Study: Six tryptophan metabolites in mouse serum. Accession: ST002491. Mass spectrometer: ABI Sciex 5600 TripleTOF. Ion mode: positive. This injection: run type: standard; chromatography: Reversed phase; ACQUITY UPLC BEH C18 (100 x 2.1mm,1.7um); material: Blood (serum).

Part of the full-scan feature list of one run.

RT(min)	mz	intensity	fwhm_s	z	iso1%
0.68	155.9696	1.2e2	19	-	-
0.68	283.8288	1.2e2	21	-	-
0.68	387.8296	1.1e2	24	-	-
0.68	175.9775	9.4e1	26	-	-
0.68	280.8699	8.9e1	21	-	-
0.68	155.0024	8.9e1	36	-	-
0.68	253.1802	8.5e1	24	-	-
0.68	125.9652	7.0e1	17	-	-
0.71	299.8613	8.3e1	24	-	-
0.71	398.7634	7.8e1	10	-	-
0.71	287.1475	7.0e1	24	-	-
0.71	214.1128	6.7e1	40	-	-
0.71	75.0436	6.3e1	26	-	-
0.75	194.1179	1.0e3	10	-	-
0.75	171.0638	6.0e1	52	-	-
0.75	269.0996	4.8e1	17	-	-
0.75	165.0900	4.0e1	14	-	-
0.79	68.9930	1.8e2	24	-	-
0.79	475.2861	9.7e1	17	-	-
0.79	185.9251	6.7e1	48	-	-
0.79	103.9562	4.8e1	19	-	-
0.83	122.9637	4.2e2	26	-	-
0.83	431.2625	2.0e2	36	-	-
0.83	306.8916	1.1e2	17	-	-
0.83	489.3016	1.1e2	38	-	-
0.83	291.8631	8.5e1	40	-	-
0.83	181.9259	8.0e1	21	-	-
0.83	219.1761	6.5e1	36	-	-
0.83	144.9827	5.7e1	14	-	-
0.83	414.2690	4.9e1	12	-	-
0.83	185.9862	4.4e1	14	-	-
0.87	125.9852	5.0e2	12	-	-
0.87	61.0072	3.6e2	12	-	-
0.87	219.8984	3.0e2	14	-	-
0.87	237.8646	3.0e2	10	-	-
0.87	417.2444	2.8e2	10	-	-
0.87	82.9961	2.7e2	19	-	-
0.87	234.0979	2.5e2	17	-	-
0.87	256.0793	2.4e2	21	-	-
0.87	151.0358	2.1e2	12	-	-
0.87	505.3323	2.0e2	12	-	-
0.87	467.3240	1.9e2	29	-	-
0.87	214.9147	1.8e2	14	-	-
0.87	225.9123	1.6e2	12	-	-
0.87	158.0029	1.5e2	10	-	-
0.87	187.9256	1.5e2	26	-	-
0.87	177.9489	1.4e2	12	-	-
0.87	174.9540	1.2e2	19	-	-
0.87	115.9622	1.0e2	40	-	-
0.87	91.0136	1.0e2	26	-	-
0.87	278.8964	1.0e2	36	-	-
0.87	121.9703	9.9e1	24	-	-
0.87	220.8620	9.8e1	17	-	-
0.87	178.1220	9.6e1	38	-	-
0.87	62.0232	8.5e1	36	-	-
0.87	239.2367	8.3e1	62	-	-
0.87	286.8326	8.1e1	24	-	-
0.87	132.9309	7.6e1	36	-	-
0.87	77.9978	7.4e1	17	-	-
0.87	139.0752	7.1e1	24	-	-
0.87	180.1012	6.4e1	12	-	-
0.91	67.0213	1.7e2	36	-	-
0.91	392.8159	1.5e2	14	-	-
0.91	108.9608	7.6e1	43	-	-
0.91	245.0801	6.3e1	48	-	-
0.91	207.0995	5.0e1	17	-	-
0.95	81.9369	9.0e1	31	-	-
1.03	277.8608	1.9e2	21	-	-
1.03	329.1594	1.3e2	29	-	-
1.03	384.3112	1.1e2	45	-	-
1.03	197.9097	1.0e2	17	-	-
1.03	288.9192	1.0e2	38	-	-
1.03	345.1873	1.0e2	24	-	-
1.03	158.1556	7.7e1	31	-	-
1.03	267.8999	6.9e1	26	-	-
1.07	190.9328	5.0e2	12	-	-
1.07	251.1854	1.9e2	74	-	-
1.07	82.0125	1.8e2	10	-	-
1.07	390.2587	1.7e2	12	-	-
1.07	315.8418	1.5e2	17	-	-
1.07	111.9674	1.5e2	17	-	-
1.07	475.2939	1.5e2	19	-	-
1.07	186.9818	1.3e2	36	-	-
1.07	83.9973	1.3e2	14	-	-
1.07	313.9061	1.1e2	29	-	-
1.07	213.0735	1.1e2	14	-	-
1.07	279.1807	7.5e1	36	-	-
1.07	122.0958	6.2e1	17	-	-
1.07	137.0580	5.3e1	17	-	-
1.07	184.9243	4.6e1	24	-	-
1.11	80.0487	1.6e2	12	-	-
1.11	209.9427	8.0e1	81	-	-
1.11	299.8656	6.8e1	21	-	-
1.11	121.0278	4.3e1	21	-	-
1.15	453.3069	1.4e2	38	-	-
1.15	226.9522	8.9e1	14	-	-
1.15	241.0659	6.3e1	14	-	-
1.15	221.1528	6.0e1	24	-	-
1.15	299.1837	4.8e1	17	-	-
1.19	140.9934	1.0e2	17	-	-
1.19	445.2760	9.1e1	50	-	-
1.19	144.9577	6.7e1	31	-	-
1.23	161.9685	1.3e2	19	-	-
1.23	272.8775	1.1e2	38	-	-
1.23	195.1010	1.1e2	40	-	-
1.23	107.9503	1.1e2	12	-	-
1.23	258.1400	9.8e1	19	-	-
1.23	283.2639	7.0e1	17	-	-
1.23	127.9758	6.5e1	21	-	-
1.23	183.9651	6.2e1	24	-	-
1.23	87.0438	4.4e1	21	-	-
1.27	249.1839	2.1e2	10	-	-
1.27	235.1671	1.8e2	19	-	-
1.27	209.9384	1.7e2	14	-	-
1.27	125.9673	9.8e1	14	-	-
1.27	56.0491	8.2e1	12	-	-
1.27	348.8866	8.1e1	12	-	-
1.27	52.0053	7.5e1	29	-	-
1.27	139.9875	7.1e1	12	-	-
1.27	91.0538	6.2e1	21	-	-
1.27	135.9450	6.2e1	12	-	-
1.27	158.1531	6.2e1	24	-	-
1.27	68.9822	5.8e1	26	-	-
1.31	228.0895	5.2e1	14	-	-
1.35	201.8856	5.5e1	17	-	-
1.39	187.9217	7.2e1	24	-	-
1.39	410.2814	7.0e1	33	-	-
1.43	223.9440	1.3e3	10	-	-
1.43	258.9606	9.3e2	10	-	-
1.43	105.9807	9.0e2	7	-	-
1.43	78.7782	6.6e2	10	-	-
1.43	179.0173	5.8e2	10	-	-
1.43	150.9509	5.8e2	10	-	-
1.43	263.9345	5.1e2	10	-	-
1.43	305.9345	3.6e2	10	-	-
1.43	133.9480	3.5e2	14	-	-
1.43	265.9311	3.3e2	10	-	-
1.43	129.5131	2.7e2	10	-	-
1.43	319.0031	2.3e2	10	-	-
1.43	312.8771	2.3e2	12	-	-
1.43	387.2389	2.3e2	31	-	-
1.43	260.9559	2.3e2	10	-	-
1.43	147.9973	2.0e2	12	-	-
1.43	291.9309	1.7e2	17	-	-
1.43	355.0711	1.6e2	33	-	-
1.43	148.9932	1.4e2	10	-	-
1.43	395.2682	1.4e2	26	-	-
1.43	232.9576	1.3e2	10	-	-
1.43	170.9150	1.0e2	12	-	-
1.43	53.9395	7.9e1	100	-	-
1.43	517.2945	6.6e1	26	-	-
1.47	144.9876	1.5e3	10	-	-
1.47	245.9683	1.4e3	10	-	-
1.47	61.0102	1.2e3	12	-	-
1.47	62.9895	1.2e3	12	-	-
1.47	162.9735	1.0e3	17	-	-
1.47	129.0130	9.2e2	10	-	-
1.47	167.9536	8.3e2	12	-	-
1.47	246.9323	7.8e2	10	-	-
1.47	97.9945	7.3e2	10	-	-
1.47	146.9957	7.2e2	12	-	-
1.47	134.9555	6.8e2	14	-	-
1.47	145.9868	6.0e2	10	-	-
1.47	157.0339	4.8e2	10	-	-
1.47	62.0179	3.5e2	12	-	-
1.47	351.9388	3.1e2	7	-	-
1.47	180.9446	2.9e2	14	-	-
1.47	168.9167	2.8e2	10	-	-
1.47	134.9193	2.8e2	10	-	-
1.47	281.8993	2.5e2	7	-	-
1.47	130.0113	2.4e2	10	-	-
1.47	90.4823	2.2e2	10	-	-
1.47	247.9630	1.9e2	17	-	-
1.47	193.9521	1.9e2	17	-	-
1.47	58.9871	1.8e2	12	-	-
1.47	81.0017	1.7e2	12	-	-
1.47	116.9088	9.6e1	10	-	-
1.47	114.9858	8.9e1	40	-	-
1.47	118.9238	8.5e1	14	-	-
1.47	215.0902	7.7e1	78	-	-
1.47	185.9211	6.9e1	17	-	-
1.51	136.9551	1.6e2	12	-	-
1.51	177.9485	1.4e2	14	-	-
1.51	219.9497	9.7e1	12	-	-
1.51	374.2231	9.1e1	50	-	-
1.51	350.8926	7.2e1	17	-	-
1.55	330.8431	1.6e2	14	-	-
1.55	295.8738	1.6e2	19	-	-
1.55	425.3129	1.1e2	14	-	-
1.59	445.1197	1.4e2	24	-	-
1.59	140.9941	1.1e2	14	-	-
1.59	213.9218	9.0e1	14	-	-
1.59	239.2377	8.8e1	76	-	-
1.59	374.0998	8.5e1	26	-	-
1.63	275.8900	3.5e2	43	-	-
1.63	258.2522	2.0e2	14	-	-
1.63	316.1812	1.7e2	17	-	-
1.63	68.9818	1.7e2	26	-	-
1.63	337.2234	1.7e2	24	-	-
1.63	95.0154	1.2e2	17	-	-
1.63	139.9867	9.8e1	29	-	-
1.63	315.1433	7.8e1	17	-	-
1.63	179.1076	5.9e1	17	-	-
1.67	161.0127	2.2e2	12	-	-
1.67	467.3189	2.1e2	29	-	-
1.67	176.9827	2.1e2	17	-	-
1.67	55.0105	1.7e2	24	-	-
1.67	247.8928	1.6e2	19	-	-
1.67	221.1546	1.6e2	19	-	-
1.67	336.1284	1.2e2	17	-	-
1.67	145.0340	1.1e2	12	-	-
1.67	193.9212	9.9e1	24	-	-
1.70	341.0949	9.7e1	43	-	-
1.74	283.2636	3.7e2	17	-	-
1.78	401.2151	1.8e2	93	-	-
1.78	227.0872	1.3e2	19	-	-
1.78	118.9407	1.3e2	29	-	-
1.78	307.0836	1.1e2	45	-	-
1.78	262.8572	1.1e2	26	-	-
1.78	135.9445	9.5e1	38	-	-
1.78	332.2124	9.4e1	12	-	-
1.78	160.9642	9.4e1	38	-	-
1.78	241.0680	7.8e1	26	-	-
1.78	408.7884	5.6e1	14	-	-
1.78	217.8603	4.4e1	26	-	-
1.82	195.9125	4.9e2	24	1	12
1.82	413.2667	3.1e2	95	-	-
1.82	459.2552	3.0e2	10	-	-
1.82	371.2063	2.6e2	14	-	-
1.82	258.8864	2.4e2	74	-	-
1.82	293.8557	2.3e2	45	-	-
1.82	241.1042	2.2e2	21	-	-
1.82	171.9943	1.9e2	31	-	-
1.82	274.1702	1.7e2	10	-	-
1.82	128.0185	1.6e2	12	-	-
1.82	277.8595	1.5e2	10	-	-
1.82	157.9671	1.4e2	40	-	-
1.82	161.0959	1.3e2	116	-	-
1.82	237.8638	1.1e2	17	-	-
1.82	66.0190	1.0e2	33	-	-
1.82	95.9728	8.0e1	17	-	-
1.82	231.9164	7.0e1	24	-	-
1.82	127.9750	7.0e1	21	-	-
1.86	55.0074	2.6e2	19	-	-
1.86	153.1273	7.6e1	33	-	-
1.86	390.2558	6.8e1	31	-	-
1.90	109.1006	5.4e1	19	-	-
1.94	329.1573	1.2e2	33	-	-
1.94	347.8198	7.5e1	26	-	-
1.98	239.0889	1.8e2	12	-	-
1.98	249.1832	1.4e2	48	-	-
1.98	265.8615	1.2e2	12	-	-
1.98	214.1134	1.0e2	43	-	-
1.98	271.1126	1.0e2	17	-	-
1.98	216.1296	9.4e1	19	-	-
1.98	144.9575	8.9e1	17	-	-
1.98	201.0741	8.8e1	36	-	-
1.98	97.0284	8.0e1	31	-	-
1.98	115.9368	7.9e1	19	-	-
1.98	245.1008	7.4e1	33	-	-
1.98	170.9983	4.9e1	21	-	-
1.98	124.0735	4.8e1	24	-	-
1.98	151.1125	4.1e1	21	-	-
2.02	285.1308	5.8e2	10	-	-
2.02	335.1274	5.2e2	38	-	-
2.02	159.9638	4.3e2	12	-	-
2.02	431.2621	2.7e2	24	-	-
2.02	293.1966	2.7e2	29	-	-
2.02	330.8416	2.1e2	14	-	-
2.02	313.1623	2.1e2	40	-	-
2.02	287.1442	1.7e2	10	-	-
2.02	255.8358	1.6e2	12	-	-
2.02	139.1113	1.4e2	12	-	-
2.02	239.1621	1.4e2	14	-	-
2.02	475.2905	1.4e2	24	-	-
2.02	141.9360	1.1e2	12	-	-
2.02	304.8912	1.1e2	14	-	-
2.02	259.1164	1.1e2	24	-	-
2.02	290.8912	1.0e2	26	-	-
2.02	205.0854	9.1e1	24	-	-
2.02	387.2020	8.6e1	33	-	-
2.02	107.9500	8.1e1	43	-	-
2.02	425.3142	8.0e1	12	-	-
2.02	361.2384	7.4e1	14	-	-
2.02	483.3557	6.4e1	12	-	-
2.06	110.0083	7.1e2	78	-	-
2.06	169.1221	5.5e1	17	-	-
2.06	147.9514	5.2e1	17	-	-
2.10	167.9174	1.3e2	76	-	-
2.10	296.8599	8.6e1	36	-	-
2.10	165.0896	5.2e1	40	-	-
2.14	374.2225	1.0e2	14	-	-
2.14	237.8653	7.3e1	19	-	-
2.18	351.2384	2.1e2	62	-	-
2.18	327.1756	1.5e2	19	-	-
2.18	122.9639	1.1e2	31	-	-
2.18	445.2397	8.0e1	24	-	-
2.18	90.9469	7.6e1	83	-	-
2.18	123.0433	7.4e1	78	-	-
2.18	310.2311	7.4e1	33	-	-
2.18	382.7895	6.7e1	12	-	-
2.18	327.8487	5.5e1	21	-	-
2.18	301.8585	4.6e1	24	-	-
2.22	153.0028	4.2e2	7	-	-
2.22	301.1625	3.8e2	154	-	-
2.22	221.1519	1.9e2	14	-	-
2.22	239.0885	1.8e2	12	-	-
2.22	392.8181	1.6e2	26	-	-
2.22	241.8849	1.6e2	59	-	-
2.22	174.9530	1.4e2	17	-	-
2.22	445.2809	1.3e2	12	-	-
2.22	415.2316	1.3e2	45	-	-
2.22	179.1063	1.0e2	19	-	-
2.22	95.9734	9.6e1	17	-	-
2.22	75.0438	8.1e1	21	-	-
2.22	179.0686	6.9e1	33	-	-
2.22	229.1017	5.1e1	24	-	-
2.22	54.4973	4.5e1	26	-	-
2.26	191.9373	1.6e2	57	-	-
2.26	271.2623	1.6e2	38	-	-
2.26	276.8962	1.5e2	10	-	-
2.26	387.2356	1.3e2	33	-	-
2.26	281.0517	1.2e2	50	-	-
2.26	358.2028	1.1e2	38	-	-
2.26	355.1112	1.0e2	14	-	-
2.26	69.0447	8.8e1	45	-	-
2.26	398.7605	8.1e1	17	-	-
2.26	121.0284	7.5e1	74	-	-
2.26	330.1978	7.4e1	40	-	-
2.26	137.0592	7.1e1	17	-	-
2.26	125.9665	7.1e1	31	-	-
2.26	410.2807	6.9e1	14	-	-
2.26	226.9521	6.8e1	31	-	-
2.26	132.9309	6.8e1	29	-	-
2.26	253.9112	5.8e1	19	-	-
2.30	177.0897	5.9e1	14	-	-
2.30	82.0139	5.5e1	52	-	-
2.38	112.0059	1.6e2	81	-	-
2.38	347.8155	1.2e2	21	-	-
2.38	169.0472	1.2e2	19	-	-
2.38	361.2343	1.2e2	14	-	-
2.38	253.8347	1.1e2	21	-	-
2.38	138.9700	1.0e2	14	-	-
2.38	193.9168	8.9e1	14	-	-
2.38	210.9243	8.0e1	14	-	-
2.38	201.8873	7.5e1	50	-	-
2.38	284.8352	6.1e1	14	-	-
2.38	171.0999	5.7e1	43	-	-
2.38	241.0708	5.6e1	14	-	-
2.42	304.8902	3.2e2	12	-	-
2.42	303.8847	3.2e2	12	-	-
2.42	102.0902	2.5e2	10	-	-
2.42	272.8799	2.5e2	24	-	-
2.42	186.9816	1.7e2	10	-	-
2.42	151.0352	1.5e2	10	-	-
2.42	336.1294	1.5e2	12	-	-
2.42	297.0829	1.4e2	59	-	-
2.42	271.1166	1.4e2	48	-	-
2.42	447.2973	1.3e2	21	-	-
2.42	67.0212	1.2e2	50	-	-
2.42	140.9945	1.0e2	29	-	-
2.42	172.9565	1.0e2	62	-	-
2.42	307.0831	8.3e1	14	-	-
2.42	74.0595	5.1e1	19	-	-
2.42	108.0798	4.9e1	21	-	-
2.46	134.0805	5.9e1	59	-	-
2.50	113.0590	9.2e1	52	-	-
2.50	155.0016	8.9e1	19	-	-
2.50	196.9159	7.0e1	31	-	-
2.54	193.9237	1.0e2	19	-	-
2.54	247.8945	9.6e1	17	-	-
2.54	245.8941	5.8e1	21	-	-
2.58	313.1433	2.4e2	112	-	-
2.58	193.1196	1.2e2	12	-	-
2.58	332.2150	9.7e1	38	-	-
2.58	384.3129	8.6e1	21	-	-
2.58	235.1697	8.2e1	17	-	-
2.58	299.1103	7.9e1	14	-	-
2.58	135.1162	6.8e1	19	-	-
2.58	279.8632	6.5e1	24	-	-
2.58	111.9666	6.2e1	21	-	-
2.58	125.9669	6.2e1	14	-	-
2.58	294.1999	5.7e1	21	-	-
2.62	285.2798	4.8e2	31	-	-
2.62	286.2826	1.9e2	24	-	-
2.62	251.1859	1.8e2	33	-	-
2.62	217.8625	1.8e2	10	-	-
2.62	262.8580	1.8e2	14	-	-
2.62	459.2553	1.6e2	17	-	-
2.62	100.9318	1.4e2	29	-	-
2.62	219.1766	1.4e2	7	-	-
2.62	118.9417	1.2e2	29	-	-
2.62	286.8318	1.2e2	36	-	-
2.62	136.9245	1.1e2	40	-	-
2.62	246.8626	9.3e1	69	-	-
2.62	213.9219	7.5e1	24	-	-
2.62	215.0905	5.0e1	14	-	-
2.62	343.8385	4.7e1	26	-	-
2.65	372.1026	3.1e2	81	-	-
2.65	135.9451	7.5e1	29	-	-
